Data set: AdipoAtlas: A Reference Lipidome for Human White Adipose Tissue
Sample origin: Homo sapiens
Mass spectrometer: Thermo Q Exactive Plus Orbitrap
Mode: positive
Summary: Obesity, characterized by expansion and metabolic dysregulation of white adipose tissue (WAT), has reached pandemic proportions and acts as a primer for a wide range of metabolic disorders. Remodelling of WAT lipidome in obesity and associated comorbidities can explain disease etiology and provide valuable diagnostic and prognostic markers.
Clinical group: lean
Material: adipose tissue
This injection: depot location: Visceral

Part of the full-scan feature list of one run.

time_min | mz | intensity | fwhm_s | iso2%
5.86 | 524.275 | 2.6e5 | 6 | -
5.86 | 175.975 | 2.3e5 | 75 | -
5.87 | 487.299 | 2.8e6 | 9 | -
5.87 | 792.026 | 3.3e5 | 39 | -
5.87 | 734.485 | 2.6e5 | 12 | -
5.87 | 528.309 | 2.5e5 | 9 | -
5.87 | 150.105 | 2.9e6 | 6 | 88
5.87 | 151.098 | 4.0e5 | 7 | -
5.89 | 763.994 | 1.9e6 | 32 | -
5.89 | 672.453 | 8.4e5 | 6 | 8
5.89 | 214.095 | 4.1e5 | 31 | -
5.90 | 543.313 | 4.6e5 | 6 | -
5.90 | 515.676 | 2.9e5 | 15 | -
5.90 | 603.345 | 2.5e5 | 6 | -
5.91 | 224.128 | 2.2e6 | 6 | -
5.91 | 182.102 | 1.1e6 | 2 | -
5.91 | 244.180 | 4.2e5 | 3 | -
5.91 | 446.291 | 3.5e5 | 7 | -
5.92 | 264.196 | 3.0e5 | 5 | -
5.93 | 482.324 | 1.1e6 | 10 | -
5.93 | 199.189 | 8.7e5 | 311 | -
5.93 | 515.341 | 6.6e5 | 29 | -
5.93 | 214.084 | 4.0e5 | 7 | -
5.93 | 244.180 | 3.3e5 | 5 | -
5.93 | 475.294 | 4.0e5 | 21 | -
5.93 | 453.281 | 3.2e5 | 21 | -
5.93 | 153.139 | 2.4e5 | 6 | -
5.93 | 548.704 | 2.4e5 | 12 | -
5.95 | 487.353 | 2.9e6 | 8 | 5
5.95 | 244.700 | 2.3e6 | 2 | -
5.95 | 778.010 | 8.1e5 | 38 | -
5.95 | 218.010 | 3.4e5 | 10 | -
5.95 | 576.341 | 3.0e5 | 25 | -
5.95 | 367.091 | 2.6e5 | 4 | -
5.95 | 361.012 | 2.4e5 | 7 | -
5.96 | 763.493 | 2.4e6 | 33 | -
5.96 | 262.060 | 8.4e5 | 7 | -
5.96 | 210.134 | 3.5e5 | 5 | -
5.96 | 244.049 | 3.3e5 | 4 | -
5.96 | 203.023 | 3.2e5 | 7 | -
